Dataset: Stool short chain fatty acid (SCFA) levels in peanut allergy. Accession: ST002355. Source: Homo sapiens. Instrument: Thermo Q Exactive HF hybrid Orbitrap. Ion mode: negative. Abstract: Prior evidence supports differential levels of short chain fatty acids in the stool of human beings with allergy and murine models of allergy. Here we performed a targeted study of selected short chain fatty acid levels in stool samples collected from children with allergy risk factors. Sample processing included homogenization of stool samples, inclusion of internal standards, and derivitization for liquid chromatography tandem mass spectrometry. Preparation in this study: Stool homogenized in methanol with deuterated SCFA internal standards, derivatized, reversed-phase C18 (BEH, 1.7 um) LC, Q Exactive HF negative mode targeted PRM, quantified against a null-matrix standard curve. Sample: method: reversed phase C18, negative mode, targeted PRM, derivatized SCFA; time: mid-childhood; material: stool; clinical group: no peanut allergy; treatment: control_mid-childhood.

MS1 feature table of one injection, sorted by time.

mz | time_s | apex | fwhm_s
283.9544 | 301 | 5.5e3 | 3
414.8906 | 301 | 5.3e3 | 2
288.9149 | 301 | 6.1e3 | 4
274.9606 | 301 | 5.8e3 | 12
422.9455 | 301 | 5.3e3 | 3
190.9042 | 301 | 5.0e3 | 1
441.8932 | 301 | 5.0e3 | 3
186.9335 | 301 | 5.0e3 | 3
362.9415 | 302 | 8.9e3 | 20
225.0619 | 302 | 7.0e3 | 2
177.9517 | 302 | 6.1e3 | 3
355.8619 | 302 | 5.8e3 | 3
334.8810 | 302 | 5.3e3 | 6
284.9323 | 302 | 5.3e3 | 6
189.8702 | 302 | 5.0e3 | 3
211.9079 | 302 | 5.5e3 | 4
320.8913 | 302 | 6.0e3 | 7
195.9066 | 302 | 5.2e3 | 2
456.8796 | 302 | 4.9e3 | 4
168.9232 | 303 | 6.4e3 | 4
222.9156 | 303 | 5.7e3 | 5
214.9702 | 303 | 5.4e3 | 5
378.8458 | 303 | 5.3e3 | 2
242.8761 | 303 | 8.5e3 | 37
186.8876 | 303 | 5.6e3 | 7
297.9197 | 303 | 5.0e3 | 2
287.9130 | 303 | 6.5e3 | 10
185.0272 | 303 | 2.3e4 | 3
310.8581 | 303 | 5.3e3 | 2
264.8727 | 303 | 5.2e3 | 2
199.9209 | 304 | 7.7e3 | 5
363.8893 | 304 | 7.6e3 | 8
198.8851 | 304 | 7.4e3 | 5
215.9264 | 304 | 6.2e3 | 5
445.8321 | 304 | 5.8e3 | 6
326.8549 | 304 | 5.3e3 | 4
316.8969 | 304 | 6.5e3 | 7
292.8706 | 304 | 6.5e3 | 10
220.9238 | 304 | 5.6e3 | 2
300.9858 | 304 | 5.4e3 | 5
159.0655 | 304 | 1.1e4 | 15
360.1055 | 304 | 1.1e4 | 6
290.8737 | 304 | 6.7e3 | 6
414.8905 | 304 | 6.1e3 | 6
261.9200 | 304 | 5.8e3 | 3
453.8561 | 304 | 4.9e3 | 4
393.8501 | 304 | 4.8e3 | 6
178.8148 | 304 | 3.1e4 | 82
199.8993 | 304 | 1.5e4 | 3
365.8893 | 304 | 1.2e4 | 5
463.8966 | 304 | 8.7e3 | 25
183.9126 | 304 | 7.2e3 | 8
265.9280 | 304 | 7.0e3 | 7
231.9555 | 304 | 6.1e3 | 4
322.9140 | 304 | 5.7e3 | 3
192.9323 | 305 | 5.9e3 | 10
228.9941 | 305 | 5.5e3 | 4
320.8715 | 305 | 5.1e3 | 4
333.8780 | 305 | 6.5e3 | 2
469.9137 | 305 | 6.3e3 | 10
407.1217 | 305 | 5.6e3 | 1
334.1162 | 305 | 2.0e4 | 3
182.9210 | 305 | 1.8e4 | 7
249.9050 | 305 | 7.0e3 | 23
232.7639 | 305 | 5.7e3 | 8
488.8951 | 305 | 5.0e3 | 2
207.0509 | 306 | 6.4e3 | 6
447.9101 | 306 | 6.3e3 | 10
189.8885 | 306 | 6.2e3 | 5
240.9029 | 306 | 6.0e3 | 5
427.1476 | 306 | 1.6e4 | 3
166.0138 | 306 | 7.4e3 | 5
225.0619 | 306 | 7.1e3 | 5
325.9068 | 306 | 5.5e3 | 9
433.8372 | 306 | 5.5e3 | 6
181.9466 | 306 | 5.1e3 | 5
336.8912 | 306 | 4.8e3 | 7
422.9455 | 306 | 7.4e3 | 6
168.9196 | 306 | 6.9e3 | 18
163.0393 | 306 | 5.5e3 | 14
226.9004 | 306 | 5.4e3 | 6
174.9976 | 307 | 2.2e4 | 2
235.9921 | 307 | 1.4e4 | 2
199.8992 | 307 | 1.3e4 | 2
181.0169 | 307 | 1.1e4 | 1
230.8999 | 307 | 7.1e3 | 28
160.9147 | 307 | 5.6e3 | 2
215.0096 | 307 | 3.1e4 | 4
254.9417 | 307 | 6.9e3 | 20
332.1006 | 307 | 5.8e3 | 2
165.9299 | 307 | 5.4e3 | 2
222.9194 | 308 | 5.4e3 | 2
322.1524 | 308 | 1.3e4 | 3
323.1001 | 308 | 1.0e4 | 4
270.9488 | 308 | 6.6e3 | 4
387.8765 | 308 | 5.9e3 | 2
264.9288 | 308 | 5.3e3 | 2
317.8926 | 308 | 5.8e3 | 7
237.8976 | 308 | 5.5e3 | 4
344.9796 | 308 | 4.9e3 | 6
308.1369 | 308 | 1.5e4 | 3
181.0156 | 308 | 1.2e4 | 4
227.9667 | 308 | 8.1e3 | 5
204.9366 | 308 | 6.8e3 | 4
278.9714 | 309 | 6.7e3 | 17
356.9246 | 309 | 5.4e3 | 5
276.9223 | 309 | 7.4e3 | 24
322.9141 | 309 | 4.8e3 | 4
259.9195 | 309 | 7.1e3 | 12
180.8128 | 310 | 8.2e3 | 5
183.9126 | 310 | 7.1e3 | 4
400.9098 | 310 | 6.8e3 | 9
190.9041 | 310 | 5.8e3 | 4
249.0303 | 310 | 5.7e3 | 3
283.9544 | 310 | 4.8e3 | 8
182.9211 | 310 | 1.5e4 | 3
222.8858 | 310 | 7.4e3 | 35
213.8874 | 310 | 5.8e3 | 2
214.9484 | 310 | 5.6e3 | 6
235.9907 | 310 | 1.6e4 | 6
474.1372 | 310 | 1.4e4 | 3
155.8733 | 310 | 5.5e3 | 8
434.8740 | 310 | 5.2e3 | 1
380.9233 | 310 | 5.1e3 | 3
177.9516 | 310 | 4.9e3 | 4
174.9965 | 311 | 2.5e4 | 4
361.0562 | 311 | 8.4e3 | 3
274.9607 | 311 | 6.5e3 | 2
228.9940 | 311 | 6.0e3 | 4
308.9123 | 311 | 5.4e3 | 1
361.0466 | 311 | 2.8e4 | 3
396.9543 | 311 | 1.1e4 | 4
457.9842 | 311 | 8.2e3 | 3
332.0639 | 311 | 8.1e3 | 3
199.9209 | 311 | 6.4e3 | 23
217.9585 | 311 | 6.4e3 | 2
186.8875 | 311 | 6.0e3 | 7
399.9699 | 311 | 5.2e3 | 4
363.9651 | 311 | 7.4e3 | 5
383.0083 | 311 | 6.5e3 | 2
174.9333 | 311 | 6.3e3 | 8
222.9194 | 311 | 5.0e3 | 3
383.0286 | 311 | 1.3e4 | 3
363.0038 | 311 | 8.9e3 | 3
389.9412 | 311 | 8.3e3 | 4
465.9603 | 311 | 7.4e3 | 3
366.9997 | 311 | 6.3e3 | 2
451.0162 | 311 | 6.0e3 | 1
295.9057 | 311 | 5.1e3 | 2
209.9292 | 311 | 4.8e3 | 1
348.0566 | 312 | 2.6e4 | 4
389.0253 | 312 | 2.6e4 | 3
397.9728 | 312 | 1.7e4 | 4
365.0042 | 312 | 1.2e4 | 3
457.0129 | 312 | 8.3e3 | 3
375.0927 | 312 | 5.9e3 | 2
361.9676 | 312 | 3.2e4 | 5
285.1712 | 312 | 1.2e4 | 2
367.0431 | 312 | 9.8e3 | 4
416.0444 | 312 | 8.7e3 | 4
318.8755 | 312 | 6.8e3 | 3
365.9026 | 312 | 6.5e3 | 16
225.0619 | 312 | 6.4e3 | 3
406.0063 | 312 | 6.3e3 | 2
432.9919 | 312 | 5.5e3 | 2
181.9466 | 312 | 5.3e3 | 1
421.0365 | 312 | 5.1e3 | 3
387.9441 | 312 | 1.1e4 | 5
180.8122 | 312 | 8.3e3 | 10
450.9959 | 312 | 8.0e3 | 3
151.0392 | 312 | 7.8e3 | 2
476.9924 | 312 | 7.7e3 | 3
391.0225 | 312 | 6.7e3 | 4
303.9502 | 312 | 6.4e3 | 2
439.4252 | 312 | 5.9e3 | 3
193.9262 | 312 | 5.3e3 | 5
182.9210 | 313 | 1.4e4 | 1
430.9912 | 313 | 1.0e4 | 4
207.8775 | 313 | 7.6e3 | 7
381.0151 | 313 | 7.2e3 | 3
216.9370 | 313 | 7.2e3 | 2
163.0393 | 313 | 7.1e3 | 7
240.9030 | 313 | 6.7e3 | 12
261.0633 | 313 | 5.6e3 | 2
301.8782 | 313 | 4.9e3 | 3
199.8992 | 313 | 1.5e4 | 5
189.8885 | 313 | 7.2e3 | 13
323.9386 | 313 | 6.9e3 | 14
244.9603 | 313 | 6.2e3 | 8
341.9060 | 313 | 5.9e3 | 4
277.9067 | 313 | 5.6e3 | 1
329.8388 | 313 | 5.6e3 | 10
214.9484 | 313 | 5.5e3 | 9
278.9713 | 313 | 7.3e3 | 29
248.8909 | 313 | 5.5e3 | 14
400.9098 | 313 | 8.7e3 | 9
156.9868 | 313 | 7.3e3 | 2
285.9272 | 313 | 6.2e3 | 5
414.8906 | 313 | 5.8e3 | 4
235.8617 | 314 | 1.5e4 | 7
187.9339 | 314 | 7.5e3 | 19
244.8882 | 314 | 6.4e3 | 18
345.8646 | 314 | 6.3e3 | 27
483.8548 | 314 | 6.0e3 | 12
334.8810 | 314 | 5.5e3 | 4
410.8129 | 314 | 5.1e3 | 2
272.9445 | 314 | 4.9e3 | 5
460.8574 | 314 | 7.5e3 | 3
240.9247 | 314 | 5.6e3 | 10
292.8706 | 314 | 5.4e3 | 2
182.9210 | 314 | 1.7e4 | 2
308.9073 | 314 | 5.2e3 | 9
194.9663 | 314 | 5.1e3 | 3
183.9126 | 315 | 6.5e3 | 7
220.9127 | 315 | 5.2e3 | 4
216.9370 | 315 | 5.1e3 | 2
172.9407 | 315 | 2.8e4 | 12
196.9465 | 315 | 1.0e4 | 19
177.9516 | 315 | 6.8e3 | 2
324.9085 | 315 | 6.2e3 | 10
228.9635 | 315 | 6.1e3 | 3
267.9090 | 315 | 6.1e3 | 4
322.9140 | 315 | 5.1e3 | 2
215.0096 | 315 | 3.1e4 | 3
199.8992 | 315 | 1.2e4 | 7
265.9278 | 315 | 5.5e3 | 2
308.9122 | 315 | 4.9e3 | 7
475.8603 | 316 | 6.0e3 | 3
418.8464 | 316 | 5.9e3 | 12
259.9190 | 316 | 4.8e3 | 2
166.0138 | 316 | 9.4e3 | 11
377.8443 | 316 | 8.8e3 | 12
284.0714 | 316 | 6.9e3 | 2
243.0093 | 316 | 5.6e3 | 4
181.9465 | 316 | 5.4e3 | 5
235.9889 | 316 | 1.2e4 | 4
360.1055 | 316 | 7.7e3 | 5
198.9223 | 316 | 5.9e3 | 10
416.8473 | 316 | 5.6e3 | 12
237.8975 | 316 | 5.5e3 | 4
250.8842 | 316 | 5.5e3 | 3
174.9143 | 317 | 2.6e4 | 6
421.8427 | 317 | 6.7e3 | 22
433.8372 | 317 | 6.5e3 | 3
232.7639 | 317 | 4.9e3 | 4
303.9323 | 317 | 7.0e3 | 17
228.9940 | 317 | 6.2e3 | 7
172.8673 | 317 | 5.5e3 | 3
197.0428 | 317 | 5.3e3 | 5
295.9056 | 317 | 5.3e3 | 8
363.8763 | 317 | 4.9e3 | 3
307.1052 | 317 | 7.7e3 | 4
320.8912 | 317 | 7.1e3 | 15
441.8933 | 317 | 5.2e3 | 7
182.9210 | 317 | 1.6e4 | 4
181.0162 | 317 | 1.1e4 | 3
390.8924 | 317 | 8.7e3 | 8
222.9194 | 317 | 7.1e3 | 12
155.8733 | 317 | 6.7e3 | 5
237.9560 | 317 | 6.5e3 | 8
165.9299 | 317 | 6.0e3 | 5
264.9095 | 317 | 5.6e3 | 7
243.0120 | 318 | 7.2e3 | 3
489.8716 | 318 | 6.7e3 | 27
209.8335 | 318 | 6.0e3 | 10
264.9288 | 318 | 5.7e3 | 5
357.1057 | 318 | 1.0e4 | 3
352.9197 | 318 | 6.9e3 | 9
395.9618 | 318 | 6.0e3 | 20
263.8895 | 318 | 6.0e3 | 7
292.8706 | 318 | 5.4e3 | 8
410.8130 | 319 | 5.2e3 | 4
200.9401 | 319 | 5.0e3 | 3
420.1531 | 319 | 1.1e4 | 3
215.0096 | 319 | 3.1e4 | 2
166.9260 | 319 | 1.6e4 | 41
340.1153 | 319 | 6.0e3 | 3
316.8969 | 319 | 5.7e3 | 10
154.9457 | 319 | 4.9e3 | 7
354.8969 | 319 | 7.1e3 | 14
154.0137 | 319 | 5.8e3 | 7
274.9606 | 319 | 5.8e3 | 6
151.0392 | 319 | 5.3e3 | 7
369.9222 | 320 | 9.4e3 | 15
168.9232 | 320 | 7.9e3 | 37
178.9935 | 320 | 6.7e3 | 10
339.9121 | 320 | 6.4e3 | 2
383.8519 | 320 | 5.9e3 | 2
182.9210 | 320 | 1.1e4 | 1
348.8595 | 320 | 6.1e3 | 14
468.8973 | 320 | 5.9e3 | 4
333.8956 | 320 | 5.9e3 | 3
153.9811 | 320 | 5.4e3 | 2
271.9245 | 320 | 4.9e3 | 2
356.9244 | 320 | 7.0e3 | 5
300.9195 | 320 | 6.7e3 | 13
303.9501 | 320 | 5.9e3 | 2
235.9923 | 320 | 8.1e3 | 7
348.1681 | 320 | 7.6e3 | 3
181.0170 | 320 | 7.1e3 | 7
199.8992 | 321 | 1.2e4 | 6
171.9404 | 321 | 6.1e3 | 19
276.9800 | 321 | 5.5e3 | 9
155.8733 | 321 | 5.4e3 | 9
353.2027 | 321 | 5.1e3 | 2
172.9407 | 321 | 3.0e4 | 22
160.8412 | 321 | 6.0e3 | 16
420.2735 | 321 | 2.2e4 | 3
173.1178 | 321 | 6.1e3 | 10
163.8966 | 321 | 6.1e3 | 8
422.9454 | 321 | 5.3e3 | 4
238.8709 | 321 | 5.3e3 | 2
174.9334 | 321 | 5.1e3 | 8
168.9196 | 322 | 7.0e3 | 21
363.8890 | 322 | 6.0e3 | 8
177.9516 | 322 | 4.8e3 | 1
220.9127 | 322 | 5.2e3 | 4
215.9263 | 322 | 5.1e3 | 6
215.0096 | 322 | 3.1e4 | 2
331.1091 | 322 | 9.3e3 | 3
350.1839 | 322 | 9.3e3 | 2
259.9194 | 322 | 7.3e3 | 2
460.8574 | 322 | 5.6e3 | 6
380.9233 | 322 | 5.4e3 | 5
174.9143 | 323 | 2.6e4 | 10
182.9211 | 323 | 1.7e4 | 4
235.8617 | 323 | 1.5e4 | 10
180.9291 | 323 | 1.3e4 | 10
207.8777 | 323 | 7.6e3 | 10
207.9757 | 323 | 5.3e3 | 7
165.9299 | 323 | 5.1e3 | 4
272.9445 | 323 | 5.0e3 | 7
328.0902 | 323 | 8.5e3 | 2
166.0137 | 323 | 8.3e3 | 11
192.9706 | 323 | 8.1e3 | 47
238.0832 | 323 | 7.6e3 | 3
318.8753 | 323 | 6.5e3 | 6
231.9555 | 323 | 6.5e3 | 15
207.0510 | 323 | 6.4e3 | 17
423.8434 | 323 | 5.3e3 | 6
172.8673 | 323 | 5.1e3 | 8
265.0945 | 323 | 2.9e4 | 4
156.9868 | 323 | 6.9e3 | 17
154.9457 | 323 | 5.4e3 | 6
323.9385 | 323 | 5.1e3 | 7
227.1288 | 323 | 5.5e3 | 3
482.8124 | 323 | 5.0e3 | 8
342.8252 | 323 | 4.9e3 | 2
365.9026 | 324 | 6.7e3 | 9
189.0528 | 324 | 5.7e3 | 12
469.9135 | 324 | 6.0e3 | 12
183.9126 | 324 | 5.3e3 | 3
435.8946 | 324 | 4.8e3 | 3
324.9085 | 324 | 5.4e3 | 3
290.0535 | 324 | 1.8e4 | 3
182.9210 | 324 | 1.4e4 | 2
365.8496 | 324 | 5.2e3 | 4
365.8894 | 325 | 1.1e4 | 2
492.8063 | 325 | 5.4e3 | 9
280.9385 | 325 | 6.6e3 | 5
240.9247 | 325 | 6.1e3 | 2
261.9199 | 325 | 5.4e3 | 4
310.8580 | 325 | 4.9e3 | 5
339.9121 | 325 | 6.9e3 | 3
227.9667 | 325 | 6.6e3 | 16
287.9129 | 325 | 5.6e3 | 8
178.9936 | 325 | 5.4e3 | 9
169.0863 | 325 | 5.1e3 | 2
220.9127 | 325 | 4.8e3 | 3
181.9465 | 325 | 5.0e3 | 2
456.8795 | 325 | 4.9e3 | 3
182.9211 | 326 | 1.4e4 | 3
228.9940 | 326 | 6.0e3 | 10
348.0954 | 326 | 5.3e3 | 2
204.9365 | 326 | 4.8e3 | 8
259.9195 | 326 | 6.4e3 | 8
342.8252 | 326 | 6.1e3 | 14
311.8523 | 326 | 5.0e3 | 3
441.8931 | 326 | 5.7e3 | 6
483.8547 | 326 | 5.2e3 | 4
180.8128 | 327 | 7.2e3 | 13
271.9021 | 327 | 5.5e3 | 7
308.9073 | 327 | 5.5e3 | 3
193.9263 | 327 | 4.9e3 | 6
376.9042 | 327 | 1.0e4 | 10
179.9972 | 327 | 5.7e3 | 3
390.8925 | 327 | 5.6e3 | 7
208.9532 | 327 | 5.4e3 | 5
288.9148 | 327 | 5.3e3 | 5
298.8877 | 328 | 7.6e3 | 3
453.9270 | 328 | 5.3e3 | 3
226.9004 | 328 | 4.9e3 | 3
207.0119 | 328 | 1.3e4 | 3
482.8123 | 328 | 5.1e3 | 2
174.9964 | 328 | 2.5e4 | 5
235.9915 | 328 | 1.3e4 | 14
181.0161 | 328 | 1.2e4 | 3
316.8970 | 328 | 5.1e3 | 3
287.0637 | 329 | 1.5e4 | 2
205.0503 | 329 | 8.0e3 | 3
